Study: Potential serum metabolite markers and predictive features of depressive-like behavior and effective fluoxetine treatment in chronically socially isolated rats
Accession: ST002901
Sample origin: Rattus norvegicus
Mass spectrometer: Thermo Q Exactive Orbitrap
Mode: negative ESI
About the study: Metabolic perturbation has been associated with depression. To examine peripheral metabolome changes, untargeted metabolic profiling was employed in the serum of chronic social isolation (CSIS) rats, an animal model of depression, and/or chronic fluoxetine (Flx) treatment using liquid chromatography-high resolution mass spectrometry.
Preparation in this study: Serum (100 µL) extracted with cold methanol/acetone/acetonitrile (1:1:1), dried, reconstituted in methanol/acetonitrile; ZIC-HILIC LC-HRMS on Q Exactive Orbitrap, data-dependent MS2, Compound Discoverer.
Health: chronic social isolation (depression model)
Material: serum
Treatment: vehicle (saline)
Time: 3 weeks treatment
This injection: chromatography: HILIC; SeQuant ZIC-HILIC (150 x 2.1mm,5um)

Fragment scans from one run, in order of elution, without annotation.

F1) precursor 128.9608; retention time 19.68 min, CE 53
52.0939; I=2071
62.1922; I=2429
72.6759; I=2473
84.9436; I=9999
86.4585; I=2734
120.0772; I=2359

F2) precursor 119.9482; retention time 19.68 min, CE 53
51.9729; I=1244
56.8350; I=1094
61.9882; I=9999
69.2603; I=1357
86.3124; I=1680
87.2570; I=1706
88.9857; I=1383
101.3598; I=1332

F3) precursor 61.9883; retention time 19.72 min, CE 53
61.9882; I=9999

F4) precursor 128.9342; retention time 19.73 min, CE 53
55.4616; I=5058
63.0109; I=6240
77.6365; I=7411
84.9436; I=9999

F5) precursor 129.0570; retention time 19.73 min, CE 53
67.9394; I=2585
84.9437; I=9999
93.8852; I=2885
94.9773; I=2741
129.0575; I=3054

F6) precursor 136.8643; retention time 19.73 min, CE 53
93.0354; I=9999
105.9548; I=2593
126.9060; I=2261
136.8642; I=9530

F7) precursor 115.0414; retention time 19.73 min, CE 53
60.4490; I=6948
61.6869; I=6791
63.7446; I=6171
91.9746; I=9999

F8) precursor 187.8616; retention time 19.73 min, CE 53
59.0504; I=7983
61.9883; I=9999
78.0039; I=7704
97.8960; I=7480
129.1375; I=9774
131.8522; I=9643

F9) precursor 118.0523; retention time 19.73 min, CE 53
50.6302; I=8891
51.4947; I=9999
66.4291; I=9628
75.6171; I=9442

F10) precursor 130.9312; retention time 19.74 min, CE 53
69.0344; I=6313
72.8849; I=6894
85.0661; I=9999

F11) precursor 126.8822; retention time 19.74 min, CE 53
70.3795; I=2295
82.9466; I=9999
83.6231; I=2727
89.2079; I=2400
112.6427; I=2837

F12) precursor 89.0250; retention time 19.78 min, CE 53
71.0138; I=270
87.0092; I=175
89.0250; I=9999

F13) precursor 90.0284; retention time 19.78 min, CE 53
50.4902; I=416
90.0286; I=9999

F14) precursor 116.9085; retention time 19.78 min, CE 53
62.0722; I=2960
72.0117; I=3390
73.0297; I=5657
80.9013; I=3251
99.9269; I=9999

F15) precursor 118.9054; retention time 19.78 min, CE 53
51.2976; I=6074
57.3543; I=8495
58.8173; I=6508
62.3115; I=7221
69.4086; I=7572
80.3942; I=7216
84.2295; I=8041
111.2302; I=8344
116.9128; I=9999

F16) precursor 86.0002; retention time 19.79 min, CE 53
57.1808; I=3059
62.9388; I=3112
70.2202; I=3159
73.5410; I=3537
86.0003; I=9999

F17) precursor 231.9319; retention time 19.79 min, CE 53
58.2740; I=9677
78.9262; I=8378
126.4532; I=9662
161.1267; I=9999
161.5733; I=9091

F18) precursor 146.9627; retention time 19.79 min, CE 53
61.9883; I=9999
89.0253; I=1410
91.9516; I=563
118.9681; I=658
123.1168; I=592

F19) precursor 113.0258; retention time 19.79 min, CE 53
53.5090; I=490
56.7488; I=577
58.0467; I=529
65.2690; I=532
68.9957; I=9999
94.4156; I=646
100.0904; I=617

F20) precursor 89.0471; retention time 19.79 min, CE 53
71.0139; I=9999
87.0095; I=6591

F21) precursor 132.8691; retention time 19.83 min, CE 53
57.8122; I=951
61.3061; I=933
67.8880; I=868
71.3658; I=918
107.9907; I=1297
119.3432; I=1257
130.3155; I=1008
132.8694; I=9999

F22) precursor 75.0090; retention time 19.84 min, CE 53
64.3751; I=891
75.0090; I=9999

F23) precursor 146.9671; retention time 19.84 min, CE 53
58.9588; I=575
61.9883; I=9999
79.0457; I=449
87.9257; I=559
91.9731; I=498
118.9676; I=487
133.8922; I=399

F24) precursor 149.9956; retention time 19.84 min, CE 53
64.8883; I=6845
86.5430; I=9999
110.1042; I=7363
113.9327; I=8100

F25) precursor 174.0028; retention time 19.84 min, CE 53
55.9990; I=631
56.9890; I=694
61.9882; I=9999
89.0250; I=936
105.1331; I=806

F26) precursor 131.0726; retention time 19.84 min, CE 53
59.1551; I=6132
60.5834; I=5624
85.0665; I=7665
91.2579; I=6201
91.9736; I=8481
93.5777; I=9999
108.7738; I=6899
115.9526; I=6655

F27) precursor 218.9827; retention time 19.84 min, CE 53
56.7498; I=3989
58.2390; I=3801
61.8396; I=4069
80.8790; I=4428
89.0250; I=9999
105.4413; I=4509
137.7883; I=5541
165.2435; I=5248

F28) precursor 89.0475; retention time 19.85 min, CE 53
71.0139; I=9999
72.9932; I=1945
87.0092; I=7532

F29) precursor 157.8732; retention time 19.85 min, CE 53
57.9755; I=9999
91.9750; I=1771
100.9593; I=1927
157.8737; I=2798

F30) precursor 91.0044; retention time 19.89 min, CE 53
51.4787; I=8710
85.6539; I=9999

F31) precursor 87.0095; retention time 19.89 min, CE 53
53.0748; I=2084
60.8443; I=2568
61.5168; I=2436
63.2011; I=2311
87.0094; I=9999

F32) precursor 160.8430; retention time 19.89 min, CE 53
54.0028; I=1974
73.0296; I=5146
109.9386; I=2580
160.8432; I=9999

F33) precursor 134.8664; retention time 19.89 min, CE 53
51.2125; I=524
55.2998; I=643
56.4773; I=727
77.8160; I=818
82.2759; I=654
83.0925; I=647
88.5698; I=770
98.8156; I=725
125.9272; I=695
134.8668; I=9999

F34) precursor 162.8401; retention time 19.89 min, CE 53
50.6860; I=2400
52.3316; I=2300
54.8458; I=2408
77.8410; I=2588
153.4871; I=2700
162.8403; I=9999

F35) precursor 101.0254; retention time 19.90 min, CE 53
64.3829; I=8383
73.0300; I=9999
78.2346; I=7211
83.6964; I=7787
85.4859; I=8212
101.0259; I=9535

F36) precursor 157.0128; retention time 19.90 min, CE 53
52.8096; I=2361
79.8249; I=2281
89.0252; I=9999
149.1395; I=2529

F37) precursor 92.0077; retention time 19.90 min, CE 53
74.0142; I=9999
77.9655; I=7468

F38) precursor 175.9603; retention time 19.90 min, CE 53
51.8600; I=5395
55.5982; I=5854
60.3149; I=6220
76.8424; I=6591
90.9724; I=9999
112.7257; I=8027
133.0582; I=6835

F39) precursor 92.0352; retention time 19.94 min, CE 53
60.3260; I=422
69.2609; I=436
92.0352; I=9999

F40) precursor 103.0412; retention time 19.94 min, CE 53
52.9117; I=2536
57.0344; I=4953
59.0137; I=9999
73.0295; I=5576
103.0412; I=8183

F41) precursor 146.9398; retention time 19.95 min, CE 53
58.9587; I=493
61.9882; I=9999
87.9261; I=532
89.0250; I=883
90.9721; I=1160
118.9677; I=1196

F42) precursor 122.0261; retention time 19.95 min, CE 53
61.9884; I=4711
62.0874; I=3091
66.0787; I=3257
91.1108; I=3779
94.0308; I=8193
122.0261; I=9999

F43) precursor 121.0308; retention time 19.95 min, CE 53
55.5735; I=1583
72.4000; I=1769
91.7797; I=1736
121.0306; I=9999

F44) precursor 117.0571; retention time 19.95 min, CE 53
71.0504; I=4785
94.1263; I=4006
96.9869; I=4775
99.9267; I=9999
117.0571; I=5952

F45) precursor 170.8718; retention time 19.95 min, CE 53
53.5955; I=8427
54.2960; I=7983
62.3823; I=8197
100.3032; I=9521
104.8125; I=9999
151.6816; I=9896
168.0117; I=9623

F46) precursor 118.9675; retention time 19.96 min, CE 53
55.0418; I=8568
68.4888; I=9647
74.9569; I=9447
85.1660; I=9149
88.1682; I=9999

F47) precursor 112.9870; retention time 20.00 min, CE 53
54.8124; I=589
55.2090; I=569
56.7696; I=554
60.0361; I=625
66.6955; I=633
68.9958; I=9999
84.9707; I=633

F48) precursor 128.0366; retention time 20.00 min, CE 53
50.7853; I=4689
51.5045; I=3950
55.6445; I=4502
56.7416; I=4067
99.0480; I=5502
128.0367; I=9999

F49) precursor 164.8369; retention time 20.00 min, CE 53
60.9399; I=7836
68.0480; I=7924
75.9783; I=7543
157.0093; I=9999

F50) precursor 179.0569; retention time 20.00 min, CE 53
64.9933; I=3889
95.1269; I=4284
97.1128; I=4294
122.8962; I=4267
122.9611; I=4055
150.9549; I=9999
151.8079; I=4853

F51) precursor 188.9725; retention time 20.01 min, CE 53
55.9613; I=6435
75.0774; I=7880
129.0353; I=8910
144.9604; I=9999
160.9789; I=8905

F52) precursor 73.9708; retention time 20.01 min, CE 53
51.1540; I=9999
53.0861; I=8647
53.3198; I=9301
60.8422; I=8686

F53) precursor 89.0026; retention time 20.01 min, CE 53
71.0140; I=9999
87.0093; I=6857

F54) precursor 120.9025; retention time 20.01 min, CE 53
63.6043; I=9071
82.7543; I=9323
116.8219; I=9999

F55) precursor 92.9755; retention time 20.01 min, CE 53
50.6200; I=7153
50.7238; I=7309
50.7714; I=8114
63.7477; I=8422
70.1521; I=8119
78.4845; I=7587
89.2163; I=9999

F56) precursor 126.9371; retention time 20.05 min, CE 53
79.6819; I=3210
80.3198; I=2593
81.2328; I=2639
82.9467; I=9999
104.2259; I=2834

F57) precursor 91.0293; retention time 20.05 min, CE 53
50.1159; I=2746
56.6879; I=2873
56.7851; I=2998
61.2876; I=2812
67.4113; I=3020
89.1382; I=3874
91.0294; I=9999

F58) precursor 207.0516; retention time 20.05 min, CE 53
60.3969; I=7533
62.5979; I=7387
64.0979; I=8197
97.9485; I=9091
162.8019; I=9926
177.9783; I=9999

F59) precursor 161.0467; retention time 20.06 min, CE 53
50.3513; I=8268
51.6359; I=6660
61.9713; I=7252
68.5016; I=8128
73.0295; I=9999
93.2682; I=9614
112.7689; I=8415
148.4290; I=9018
149.4679; I=8794

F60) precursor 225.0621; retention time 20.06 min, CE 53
91.9716; I=7558
91.9766; I=9999
101.9800; I=8456
131.1690; I=7865
148.8392; I=7494

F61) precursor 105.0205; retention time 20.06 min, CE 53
50.7360; I=3969
51.4868; I=4938
51.5523; I=4245
53.5212; I=4902
56.2636; I=4753
59.0137; I=6703
59.4622; I=4182
68.1161; I=4602
91.9746; I=9999

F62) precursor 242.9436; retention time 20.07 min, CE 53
54.9335; I=6362
68.0117; I=6948
94.0432; I=7377
118.9680; I=9999

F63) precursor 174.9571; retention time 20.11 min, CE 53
90.9722; I=5776
118.9677; I=9657
146.9624; I=9999
174.9569; I=1033

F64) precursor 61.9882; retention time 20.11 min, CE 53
61.9883; I=9999

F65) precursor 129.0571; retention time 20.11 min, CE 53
82.9970; I=3767
84.9438; I=9999
102.0641; I=3684
106.1100; I=3859
127.0102; I=3945

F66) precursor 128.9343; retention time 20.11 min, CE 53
51.4519; I=3078
53.0183; I=2820
75.7149; I=3095
81.8186; I=3195
84.9437; I=9999
85.3910; I=3598
92.0110; I=3269

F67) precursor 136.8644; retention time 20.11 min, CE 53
59.8846; I=1723
93.0354; I=6391
136.8641; I=9999

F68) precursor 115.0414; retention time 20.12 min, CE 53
51.3632; I=8027
51.8193; I=8280
53.5862; I=9047
54.6239; I=8949
60.0903; I=7612
72.7056; I=9999
80.9315; I=9560

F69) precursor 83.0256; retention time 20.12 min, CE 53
51.0562; I=3715
51.3743; I=3791
54.7786; I=4116
58.3758; I=3889
73.7315; I=5107
80.4882; I=4445
83.0258; I=9999

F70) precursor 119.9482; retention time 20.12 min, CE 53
61.9882; I=9999
109.8580; I=1437
110.7574; I=1313
116.3043; I=1716

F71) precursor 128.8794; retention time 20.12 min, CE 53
51.3184; I=5722
51.8746; I=5903
59.8305; I=5580
65.5752; I=5703
70.2537; I=6396
84.9438; I=9999
89.3778; I=5995
90.5558; I=6996
90.9218; I=6440
112.0989; I=6996
113.5519; I=6576
119.8046; I=6547

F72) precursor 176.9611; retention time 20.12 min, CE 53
50.0570; I=7026
50.5643; I=7846
50.8241; I=7089
50.9409; I=6742
51.3843; I=8852
53.4144; I=7289
69.2452; I=8583
69.2802; I=9999
73.4890; I=7255
79.4729; I=7870
82.3594; I=8515
83.6471; I=7997
136.6690; I=7812
147.0065; I=8656

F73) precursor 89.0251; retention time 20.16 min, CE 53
71.0140; I=291
87.0094; I=260
89.0251; I=9999

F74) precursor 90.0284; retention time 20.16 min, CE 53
51.2456; I=398
56.2618; I=421
90.0285; I=9999

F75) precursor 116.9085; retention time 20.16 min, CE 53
50.8225; I=4983
52.4772; I=5250
54.7416; I=5230
60.8781; I=6481
73.0297; I=6969
81.2890; I=6135
99.9270; I=9999
101.6385; I=7376

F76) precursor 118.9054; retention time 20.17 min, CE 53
52.6007; I=8734
53.3343; I=8891
53.6796; I=8759
56.5149; I=8344
57.0577; I=8236
61.3199; I=8959
70.2059; I=9189
77.3623; I=9999

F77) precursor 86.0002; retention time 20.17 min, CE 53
60.0599; I=9369
71.9398; I=9462
75.0612; I=9477
86.0001; I=9999

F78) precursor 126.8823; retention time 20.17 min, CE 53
56.3689; I=1553
68.9475; I=1716
82.9466; I=9999
99.0805; I=2279

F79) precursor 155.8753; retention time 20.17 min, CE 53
57.9756; I=9999
67.8311; I=2531
77.5436; I=2362
98.2183; I=2619
110.1554; I=2129
118.8882; I=2298
155.8766; I=2898

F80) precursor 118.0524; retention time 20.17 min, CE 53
64.0531; I=5790
73.9483; I=5800
80.0009; I=6332
91.9755; I=9999

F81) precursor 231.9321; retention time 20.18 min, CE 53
70.0393; I=8310
70.9837; I=8774
93.9558; I=9584
156.1782; I=9999

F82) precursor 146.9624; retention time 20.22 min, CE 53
59.0197; I=541
61.9883; I=9999
87.9258; I=637
90.9722; I=2159
92.8902; I=569
118.9679; I=2597

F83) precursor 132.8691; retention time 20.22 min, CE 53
54.9203; I=691
59.3346; I=737
68.1215; I=726
73.4931; I=774
85.9620; I=770
132.8691; I=9999

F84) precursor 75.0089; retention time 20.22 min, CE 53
53.0457; I=851
59.6712; I=857
75.0090; I=9999

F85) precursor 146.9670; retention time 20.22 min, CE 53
58.9588; I=411
61.9883; I=9999
87.9260; I=718
89.0250; I=471
90.9721; I=2085
102.9497; I=1146
118.9678; I=2378
136.0587; I=573

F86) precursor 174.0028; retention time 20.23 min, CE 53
50.3133; I=559
50.6904; I=517
61.9883; I=9999
64.1232; I=546
70.5456; I=564
165.0741; I=788

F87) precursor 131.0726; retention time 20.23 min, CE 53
71.0219; I=6899
74.6211; I=6889
75.2492; I=6767
77.6614; I=7187
80.5756; I=6840
85.0667; I=9999
116.0224; I=9120
126.5977; I=8056

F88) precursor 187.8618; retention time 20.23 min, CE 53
51.9265; I=7416
53.0267; I=7450
54.5889; I=8241
61.9882; I=9730
69.7753; I=9486
74.5790; I=8036
78.3356; I=7670
85.7807; I=9442
88.7480; I=9999
108.4891; I=9066
110.5533; I=7680
118.6303; I=9198

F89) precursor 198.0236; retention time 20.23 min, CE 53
63.0637; I=6757
71.9775; I=6923
123.0067; I=7309
129.8490; I=7499
155.1229; I=6352
198.0236; I=9999

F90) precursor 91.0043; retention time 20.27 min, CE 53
55.5664; I=9999

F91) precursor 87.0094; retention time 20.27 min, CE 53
52.3980; I=1573
63.7952; I=1864
87.0093; I=9999
